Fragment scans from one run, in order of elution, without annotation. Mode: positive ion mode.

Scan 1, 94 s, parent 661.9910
Ion m/z = 622.035 659.963 440.903 640.991 517.025 536.868 636.144 380.951 135.988 378.021
Abund = 100 12 11 9 9 8 8 7 7 7

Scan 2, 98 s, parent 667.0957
Ion m/z = 622.027 623.031 246.928 460.860 544.817 621.919 309.955 610.791 268.989 623.935
Abund = 100 10 7 7 7 7 6 6 6 5

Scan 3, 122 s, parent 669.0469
Ion m/z = 622.027 623.034 540.003 446.867 530.723 462.825 608.043 620.663 575.372 622.540
Abund = 100 37 16 11 11 9 9 9 8 8

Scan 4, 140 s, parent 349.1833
Ion m/z = 349.183 159.090 245.019 282.819 303.008 323.946 300.953 335.735 184.942 320.963
Abund = 100 9 9 8 8 8 7 7 7 6

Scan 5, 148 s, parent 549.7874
Ion m/z = 549.788 110.071 325.152 243.977 306.122 541.289 232.980 328.980 357.156 296.139
Abund = 100 33 23 15 13 13 13 13 12 12

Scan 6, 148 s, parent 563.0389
Ion m/z = 293.016 294.012 311.030 314.999 377.001 505.898 297.010 334.032 430.901 293.069
Abund = 100 40 19 12 9 9 8 8 8 7

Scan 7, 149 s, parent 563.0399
Ion m/z = 293.014 294.019 315.000 164.920 360.906 223.103 414.072 388.929 316.992 392.119
Abund = 100 15 12 9 9 8 8 8 7 7

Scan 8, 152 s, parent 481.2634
Ion m/z = 481.267 161.021 140.075 333.087 340.964 304.956 440.235 295.007 235.028 376.868
Abund = 100 12 11 11 9 9 9 7 6 6

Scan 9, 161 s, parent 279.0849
Ion m/z = 279.088 261.075 252.077 223.017 189.038 163.035 218.105 165.002 276.738
Abund = 100 20 11 10 9 7 6 6 5

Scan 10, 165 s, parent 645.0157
Ion m/z = 645.022 312.992 459.512 286.899 546.212 626.062 315.105 462.852 603.002 302.923
Abund = 100 51 46 43 43 42 41 41 39 37

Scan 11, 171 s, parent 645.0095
Ion m/z = 560.801 406.030 641.379 573.058 498.754 259.941 320.838 368.906 523.924 489.000
Abund = 100 98 93 76 71 59 59 57 52 50

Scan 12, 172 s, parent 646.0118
Ion m/z = 644.015 643.944 345.874 507.183 502.876 424.897 506.844 509.896 232.839 473.884
Abund = 100 12 12 9 9 7 7 6 6 6

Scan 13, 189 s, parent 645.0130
Ion m/z = 241.169 452.292 560.978 186.110 138.063 279.155 445.059 370.869 297.051 503.944
Abund = 100 94 84 80 78 78 73 71 67 67

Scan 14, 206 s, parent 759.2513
Ion m/z = 519.155 537.162 235.063 520.146 475.161 431.173 271.085 140.069 476.164 521.156
Abund = 100 22 16 14 13 11 9 7 6 6

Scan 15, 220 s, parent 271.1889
Ion m/z = 271.189 255.159 254.204 184.991 245.049 80.947 267.171
Abund = 100 7 5 4 3 3 2

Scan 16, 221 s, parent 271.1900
Ion m/z = 271.189 256.263 229.802 194.856 266.910 253.175
Abund = 100 10 8 7 6 5

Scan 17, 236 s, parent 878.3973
Ion m/z = 308.126 593.260 309.131 326.137 594.273 310.135 595.267 531.889 592.276 716.804
Abund = 100 24 23 15 11 5 5 2 2 2

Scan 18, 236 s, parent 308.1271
Ion m/z = 308.131 221.104 140.935 243.232 95.081 296.943 279.888 252.012 252.197 202.917
Abund = 100 4 4 4 3 3 3 3 3 2

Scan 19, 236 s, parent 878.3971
Ion m/z = 308.127 594.263 309.129 593.255 326.145 716.985 829.425 527.001 327.150 310.132
Abund = 100 26 17 17 13 13 12 10 9 8

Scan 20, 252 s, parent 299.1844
Ion m/z = 299.187 286.153 239.241 85.099 202.170 195.144 281.254 135.046 176.971 280.230
Abund = 100 14 12 12 12 10 10 9 8 8

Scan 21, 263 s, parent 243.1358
Ion m/z = 243.136 227.022 115.952 173.015 235.897 184.888 228.864
Abund = 100 9 7 6 5 4 4

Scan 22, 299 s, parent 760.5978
Ion m/z = 184.075 185.080 713.343 758.581 152.955 680.591 454.940 717.914 722.470 667.021
Abund = 100 18 15 11 11 10 9 8 8 8

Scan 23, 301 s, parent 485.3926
Ion m/z = 483.298 300.263 368.353 151.074 283.202 112.989 367.262 199.145 320.266 184.886
Abund = 100 92 77 76 65 61 61 58 58 56

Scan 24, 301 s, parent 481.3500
Ion m/z = 481.353 422.796 415.341 423.336 443.346 230.906 479.778 419.349 467.387 195.143
Abund = 100 17 16 14 13 12 12 11 11 11

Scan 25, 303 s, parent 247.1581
Ion m/z = 124.087 190.999 123.072 125.071 125.091 215.150 211.077 149.084 235.894 230.143
Abund = 100 11 10 9 9 9 8 7 7 6

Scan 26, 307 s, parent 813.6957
Ion m/z = 184.074 810.607 811.583 185.086 614.371 125.000 307.247 630.602 598.367 709.025
Abund = 100 10 9 8 6 6 6 6 6 5

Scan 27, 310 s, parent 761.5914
Ion m/z = 184.075 761.583 185.074 370.072 758.561 443.873 595.058 759.617 186.078 502.700
Abund = 100 27 7 7 6 5 5 5 5 4

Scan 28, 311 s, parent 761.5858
Ion m/z = 184.074 761.585 185.081 758.575 242.091 184.044 158.994 435.906 449.839 195.152
Abund = 100 15 11 7 5 4 4 4 4 4

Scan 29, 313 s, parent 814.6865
Ion m/z = 184.074 814.687 632.165 309.161 811.589 481.284 762.363 340.010 487.276 722.960
Abund = 100 12 7 5 5 5 4 4 4 4

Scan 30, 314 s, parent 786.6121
Ion m/z = 184.075 185.077 782.564 346.013 639.343 646.505 382.767 391.255 507.369 650.331
Abund = 100 11 4 3 3 3 3 3 3 3

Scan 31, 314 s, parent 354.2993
Ion m/z = 331.304 332.304 116.071 349.316 295.278 107.051 314.301 95.015 237.125 333.300
Abund = 100 30 27 24 17 17 17 13 12 12

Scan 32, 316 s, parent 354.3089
Ion m/z = 331.306 332.305 117.072 116.070 77.006 131.092 349.310 313.296 295.280 111.062
Abund = 100 47 46 45 34 30 30 26 23 20

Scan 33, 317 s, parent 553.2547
Ion m/z = 553.253 550.622 551.635 418.071 535.409 246.022 259.015 329.265 511.765 265.914
Abund = 100 37 15 12 12 11 11 11 10 10

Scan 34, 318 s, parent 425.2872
Ion m/z = 425.286 387.326 180.014 384.213 195.173 339.169 205.120 307.822 339.219 247.159
Abund = 100 16 11 8 8 8 7 7 7 7

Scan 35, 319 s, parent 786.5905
Ion m/z = 184.075 185.085 396.818 353.267 736.150 723.518 564.136 471.904 645.820 550.984
Abund = 100 9 6 5 5 5 5 4 4 4

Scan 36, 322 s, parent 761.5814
Ion m/z = 184.073 761.589 185.074 228.150 86.096 388.845 125.000 400.982 509.783 759.578
Abund = 100 22 7 5 4 4 3 3 3 3

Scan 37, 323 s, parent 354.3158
Ion m/z = 331.302 313.294 354.320 131.087 147.088 332.313 314.287 117.071 145.106 78.003
Abund = 100 54 46 37 34 18 13 11 9 9

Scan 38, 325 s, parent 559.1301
Ion m/z = 559.131 301.214 557.382 245.228 266.990 375.093 444.305 369.797 533.916 283.194
Abund = 100 9 6 6 6 6 6 6 5 5

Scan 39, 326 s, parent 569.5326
Ion m/z = 569.532 551.511 566.570 526.308 534.537 175.145 326.891 81.070 308.867 282.284
Abund = 100 6 5 3 3 3 2 2 2 2

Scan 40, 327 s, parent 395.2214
Ion m/z = 367.202 349.192 331.179 313.173 372.205 169.050 333.168 368.204 354.200 173.007
Abund = 100 100 96 74 38 30 30 27 27 25

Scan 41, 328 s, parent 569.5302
Ion m/z = 569.528 566.566 552.520 402.766 567.326 213.189 311.289 345.206 240.114 337.173
Abund = 100 10 8 8 7 7 6 6 6 6

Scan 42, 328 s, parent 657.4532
Ion m/z = 657.449 491.375 291.231 158.965 277.214 286.931 450.733 469.226 178.137 346.799
Abund = 100 7 7 6 6 6 5 5 5 5

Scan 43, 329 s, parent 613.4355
Ion m/z = 613.431 231.082 397.752 215.127 611.459 190.902 492.401 545.054 561.144 439.990
Abund = 100 8 8 7 7 7 7 7 7 7

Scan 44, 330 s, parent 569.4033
Ion m/z = 569.408 281.295 169.013 532.445 360.819 546.335 551.523 507.740 426.958 445.049
Abund = 100 14 13 13 12 11 11 10 10 10

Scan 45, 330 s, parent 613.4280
Ion m/z = 613.430 284.821 534.179 215.149 285.242 446.712 471.355 593.472 565.241 216.930
Abund = 100 13 12 8 7 7 7 7 7 7

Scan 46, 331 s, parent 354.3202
Ion m/z = 331.303 313.295 295.291 129.074 131.092 135.087 314.294 349.305 79.021 332.305
Abund = 100 59 27 26 21 19 18 15 14 14

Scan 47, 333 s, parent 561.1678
Ion m/z = 339.252 488.142 559.422 283.189 339.701 340.253 441.138 210.883 458.700 114.963
Abund = 100 34 33 32 27 26 26 26 24 23

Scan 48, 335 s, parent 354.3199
Ion m/z = 331.304 117.075 147.084 131.090 127.094 332.317 295.276 315.313 209.241 75.025
Abund = 100 40 29 28 24 24 16 16 15 14

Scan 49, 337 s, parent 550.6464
Ion m/z = 90.977 488.144 507.302 178.028 288.962 445.135 240.906 299.340 494.004 427.023
Abund = 100 96 96 78 78 74 72 72 70 67

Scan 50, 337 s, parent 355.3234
Ion m/z = 331.302 332.303 313.294 113.077 314.297 295.285 153.110 77.005 147.089 333.309
Abund = 100 33 27 23 21 16 14 11 10 10

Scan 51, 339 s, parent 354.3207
Ion m/z = 331.307 313.297 354.317 332.300 349.307 113.078 117.073 175.113 131.089 333.292
Abund = 100 25 25 19 17 16 15 12 12 12

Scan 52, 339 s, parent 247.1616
Ion m/z = 124.087 189.114 207.144 240.882 80.949 241.872 206.138 214.893 83.059 156.986
Abund = 100 5 5 4 4 3 3 3 3 3

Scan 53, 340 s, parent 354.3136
Ion m/z = 331.302 332.301 354.318 131.085 313.293 113.078 314.301 117.073 127.099 147.079
Abund = 100 27 26 23 23 20 19 14 14 11

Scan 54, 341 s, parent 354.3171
Ion m/z = 331.303 354.318 313.301 77.006 131.088 113.080 117.073 118.078 217.202 314.278
Abund = 100 30 24 15 14 11 10 10 10 9

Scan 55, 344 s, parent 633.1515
Ion m/z = 633.149 373.102 355.066 371.100 372.100 357.067 446.128 631.360 431.085 358.066
Abund = 100 8 6 6 5 5 4 4 3 3

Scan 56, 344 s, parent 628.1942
Ion m/z = 371.102 355.067 356.068 445.128 446.119 223.062 372.100 359.030 225.046 357.062
Abund = 100 63 31 25 24 24 24 19 19 19

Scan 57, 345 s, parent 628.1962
Ion m/z = 355.071 371.103 223.066 224.064 281.052 332.109 429.089 356.075 343.104 331.099
Abund = 100 80 39 39 38 38 38 35 29 24

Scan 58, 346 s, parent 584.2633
Ion m/z = 299.140 584.264 286.132 300.144 287.136 297.124 301.146 227.118 211.087
Abund = 100 44 20 19 4 4 2 2 2

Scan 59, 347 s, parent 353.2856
Ion m/z = 353.288 331.308 286.268 351.194 309.166 77.003 95.016 298.276 98.981 123.975
Abund = 100 13 12 11 10 10 10 9 8 8

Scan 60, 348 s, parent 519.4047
Ion m/z = 239.165 519.399 240.167 303.231 517.397 277.180 95.085 195.133 262.115 319.146
Abund = 100 55 20 13 10 9 8 8 8 8

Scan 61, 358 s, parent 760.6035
Ion m/z = 184.073 760.599 185.078 104.107 269.731 619.534 524.888 420.994 478.915 80.946
Abund = 100 43 14 8 7 7 6 6 6 6

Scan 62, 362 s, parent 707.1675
Ion m/z = 707.167 223.066 206.901 187.071 383.215 664.910 299.092 483.839 331.201 358.038
Abund = 100 11 9 8 7 7 7 7 7 7

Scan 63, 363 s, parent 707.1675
Ion m/z = 707.167 355.076 705.484 116.979 195.005 446.121 448.114 206.881 356.075 372.098
Abund = 100 3 3 2 2 2 2 2 2 2

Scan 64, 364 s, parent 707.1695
Ion m/z = 707.168 373.099 371.103 146.937 284.822 372.099 196.973 483.376 285.036 430.092
Abund = 100 11 6 5 5 5 4 4 4 4

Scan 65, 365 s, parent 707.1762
Ion m/z = 447.111 299.236 610.932 355.060 179.069 413.168 575.486 704.582 372.730 299.075
Abund = 100 64 57 56 51 51 50 49 46 44

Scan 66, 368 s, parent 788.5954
Ion m/z = 184.075 786.602 186.081 216.923 143.012
Abund = 100 41 3 2 2

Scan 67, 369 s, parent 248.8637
Ion m/z = 124.086 80.947 247.168 82.944 165.111 190.133 181.143 190.107 191.037 212.953
Abund = 100 39 21 10 9 8 8 7 7 6

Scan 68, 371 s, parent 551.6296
Ion m/z = 551.636 190.901 284.812 215.092 242.079 326.032 279.282 158.959 232.018 381.290
Abund = 100 18 11 10 10 10 9 9 9 9

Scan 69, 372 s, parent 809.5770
Ion m/z = 184.077 809.580 749.520 604.537 146.981 625.520 626.515 352.796 307.821 303.001
Abund = 100 55 30 23 22 22 14 13 12 12

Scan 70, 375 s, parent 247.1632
Ion m/z = 124.087 189.114 221.871 235.895 237.911 107.969 125.091 232.851 165.113 148.087
Abund = 100 14 6 6 6 5 5 5 5 4

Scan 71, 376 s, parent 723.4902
Ion m/z = 685.435 686.444 663.454 687.447 607.392 218.928 664.451 383.141 551.330 496.269
Abund = 100 36 12 8 4 4 4 3 3 2

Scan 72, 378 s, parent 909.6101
Ion m/z = 247.167 124.089 248.165 685.455 184.890 242.864 80.946 157.003 582.632 685.409
Abund = 100 29 13 13 10 10 9 9 9 9

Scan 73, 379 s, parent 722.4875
Ion m/z = 685.437 686.439 663.456 552.326 664.458 551.323 665.450 608.407 553.333 495.264
Abund = 100 24 15 6 6 5 4 3 3 3

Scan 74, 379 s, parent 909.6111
Ion m/z = 247.167 124.088 248.164 685.435 686.438 506.691 355.909 305.986 306.989 407.742
Abund = 100 28 18 18 17 15 13 12 11 11

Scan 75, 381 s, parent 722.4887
Ion m/z = 685.438 686.436 663.455 607.394 439.202 495.268 552.325 551.329 687.460 551.363
Abund = 100 24 11 8 6 5 5 4 4 3

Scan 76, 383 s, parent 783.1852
Ion m/z = 184.073 781.192 783.185 599.498 337.195 443.161 687.439 330.849 476.756 503.119
Abund = 100 47 24 7 5 5 5 4 4 4

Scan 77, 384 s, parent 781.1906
Ion m/z = 781.187 184.073 371.099 299.057 223.064 82.944 357.066 356.070 355.066 447.127
Abund = 100 29 15 7 7 6 5 5 5 5

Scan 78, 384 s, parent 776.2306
Ion m/z = 371.105 356.077 445.123 429.092 372.101 355.071 190.900 285.008 431.094 373.097
Abund = 100 89 68 67 64 59 49 42 40 39

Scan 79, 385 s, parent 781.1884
Ion m/z = 781.185 184.075 373.111 267.003 356.076 447.120 281.046 371.096 357.063 400.728
Abund = 100 23 8 7 7 6 5 5 5 5

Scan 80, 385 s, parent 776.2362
Ion m/z = 355.074 299.063 371.110 356.071 372.113 359.032 223.066 382.308 445.135 281.051
Abund = 100 48 38 31 31 30 29 26 26 25

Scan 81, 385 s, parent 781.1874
Ion m/z = 781.189 184.075 374.111 445.112 225.063 373.095 400.743 298.089 195.144 242.852
Abund = 100 34 7 7 6 6 5 5 5 5

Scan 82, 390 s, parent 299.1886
Ion m/z = 184.888 140.149 185.888 109.045 128.958 255.109 80.946 240.123 132.982 256.273
Abund = 100 92 92 90 74 74 72 72 64 46

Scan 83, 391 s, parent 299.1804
Ion m/z = 299.183 253.177 255.290 282.283 177.990 90.979 242.127 156.981 284.299 271.000
Abund = 100 20 10 9 8 8 8 7 7 6

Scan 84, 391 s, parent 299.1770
Ion m/z = 211.759 297.273 249.980 280.963 90.977 158.972 223.102 125.073 253.857 248.982
Abund = 100 97 95 92 80 80 77 74 72 64

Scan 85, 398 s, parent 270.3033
Ion m/z = 254.252 158.195 153.030 230.989
Abund = 100 85 66 60

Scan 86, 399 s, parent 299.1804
Ion m/z = 299.183 253.178 80.946 184.892 155.989 242.851 169.050 255.135 277.905 165.925
Abund = 100 21 17 11 10 9 8 8 7 5

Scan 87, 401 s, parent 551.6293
Ion m/z = 551.630 295.142 157.008 440.198 90.978 268.828 298.844 263.153 288.829 319.826
Abund = 100 14 12 12 10 10 10 10 10 9

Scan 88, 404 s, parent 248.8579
Ion m/z = 124.088 125.090 80.947 124.068 206.138 82.946 91.056 247.173 107.961
Abund = 100 32 27 13 12 9 6 6 3

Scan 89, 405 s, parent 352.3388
Ion m/z = 329.325 352.341 350.200 90.976 330.332 113.078 181.193 216.915 97.100 80.945
Abund = 100 31 19 18 16 13 11 10 10 10

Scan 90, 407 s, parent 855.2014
Ion m/z = 855.205 356.073 373.095 355.071 429.097 372.098 267.000 281.052 371.107 430.092
Abund = 100 19 19 18 17 14 14 13 13 13

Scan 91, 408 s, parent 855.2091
Ion m/z = 855.210 372.104 371.104 355.059 357.061 447.117 431.084 445.122 374.097 373.102
Abund = 100 34 23 20 18 15 14 13 12 11

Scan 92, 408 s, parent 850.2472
Ion m/z = 355.071 371.099 356.074 297.083 372.105 445.124 224.068 341.016 299.071 357.070
Abund = 100 60 46 33 33 32 30 29 27 27

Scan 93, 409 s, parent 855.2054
Ion m/z = 855.206 374.102 355.071 224.064 507.093 853.581 349.836 357.065 356.089 851.240
Abund = 100 14 14 11 11 10 10 10 9 9

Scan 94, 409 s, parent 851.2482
Ion m/z = 371.103 355.065 282.053 356.075 216.934 300.068 299.047 514.795 633.135 223.062
Abund = 100 99 40 31 28 26 26 26 26 23

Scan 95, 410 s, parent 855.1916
Ion m/z = 357.072 447.111 226.957 371.096 429.093 392.868 184.888 342.320 372.107 446.140
Abund = 100 99 86 78 64 62 60 59 59 52

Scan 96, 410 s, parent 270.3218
Ion m/z = 254.251 135.004 107.058 186.227
Abund = 100 70 59 52

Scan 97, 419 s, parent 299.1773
Ion m/z = 142.897 184.893 90.976 252.875 254.155 247.242 80.948 138.075 211.127
Abund = 100 91 66 64 61 59 55 50 45

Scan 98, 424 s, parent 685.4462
Ion m/z = 682.139 198.865 254.801 355.752 308.897 333.804 204.987 457.175 472.719 175.035
Abund = 100 97 97 92 90 87 80 80 80 77

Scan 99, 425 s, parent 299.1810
Ion m/z = 208.867 190.093 184.887 284.296 297.300 184.040 82.948 96.923
Abund = 100 95 93 91 91 66 57 41

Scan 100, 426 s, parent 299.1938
Ion m/z = 284.309 255.987 82.933 238.914 236.981 211.127 253.176 280.214 216.923 185.888
Abund = 100 87 69 69 60 51 51 49 40 38

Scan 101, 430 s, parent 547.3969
Ion m/z = 305.144 80.946 190.905 340.839 226.955 218.925 268.158 458.369 140.970 216.911
Abund = 100 43 39 33 29 27 24 24 23 22

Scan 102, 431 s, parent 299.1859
Ion m/z = 299.186 233.913 202.898 144.991 282.286 184.905 125.020
Abund = 100 9 8 8 8 6 5

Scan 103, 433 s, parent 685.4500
Ion m/z = 190.902 226.951 371.871 683.475 137.066 195.975 336.982 559.530 190.880 250.905
Abund = 100 96 89 87 85 85 85 85 77 74

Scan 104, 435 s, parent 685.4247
Ion m/z = 685.435 218.931 210.892 512.512 575.711 410.854 254.942 305.944 377.259 206.892
Abund = 100 20 15 14 13 12 11 11 11 10

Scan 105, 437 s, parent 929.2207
Ion m/z = 929.216 430.093 218.924 357.067 445.133 371.108 926.318 359.065 706.452 202.993
Abund = 100 59 52 52 50 41 30 27 27 26

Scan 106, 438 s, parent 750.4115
Ion m/z = 709.380 216.927 710.382 711.376 218.918 175.041 415.280 242.853 693.347 469.002
Abund = 100 31 26 19 15 13 12 11 11 11

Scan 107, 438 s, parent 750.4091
Ion m/z = 709.376 711.382 710.394 712.374 226.963 710.312 693.338 223.129 535.878 449.908
Abund = 100 83 62 25 15 13 12 12 11 10

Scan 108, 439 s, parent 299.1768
Ion m/z = 83.018 80.949 233.920 253.176 255.137 252.874 214.248
Abund = 100 89 89 89 81 72 67

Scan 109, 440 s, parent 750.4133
Ion m/z = 709.383 711.379 710.384 693.355 712.391 218.926 709.434 80.948 694.356 431.120
Abund = 100 82 59 25 21 18 17 17 16 15

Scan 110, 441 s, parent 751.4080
Ion m/z = 709.378 711.381 710.390 712.370 693.353 694.357 226.949 696.346 387.206 473.158
Abund = 100 48 38 16 11 11 9 9 8 7

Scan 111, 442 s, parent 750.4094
Ion m/z = 709.385 711.380 710.386 218.920 712.377 693.348 694.358 695.331 216.923 431.118
Abund = 100 65 47 12 12 12 12 9 8 8

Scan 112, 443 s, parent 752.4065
Ion m/z = 709.379 710.382 711.382 712.381 331.146 387.212 472.150 695.336 713.381 317.052
Abund = 100 71 65 18 12 10 9 8 7 5

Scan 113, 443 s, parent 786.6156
Ion m/z = 184.074 124.086 647.559 586.828 362.938 784.390 184.029 784.502 531.754 446.818
Abund = 100 13 11 10 9 9 9 8 8 7

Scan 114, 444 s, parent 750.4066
Ion m/z = 709.385 711.379 710.387 712.389 693.350 695.346 694.350 216.925 90.978 471.146
Abund = 100 58 53 25 17 12 9 8 7 5

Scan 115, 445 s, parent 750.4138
Ion m/z = 709.378 711.383 710.382 712.380 693.344 695.339 191.142 471.149 410.863 473.145
Abund = 100 61 57 16 16 10 10 9 8 8

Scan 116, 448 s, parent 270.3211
Ion m/z = 186.221 132.988 187.229 150.103 148.085
Abund = 100 40 37 29 23

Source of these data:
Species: Homo sapiens
Instrument: maXis
Preparation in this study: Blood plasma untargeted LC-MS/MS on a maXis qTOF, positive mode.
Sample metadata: method: LC-MS/MS positive mode maXis; time: 360 min after dosing; clinical group: before antibiotics; material: blood plasma; treatment: probe drugs (omeprazole, dextromethorphan, caffeine, midazolam)
Title: INN - Drug Metabolism Blood
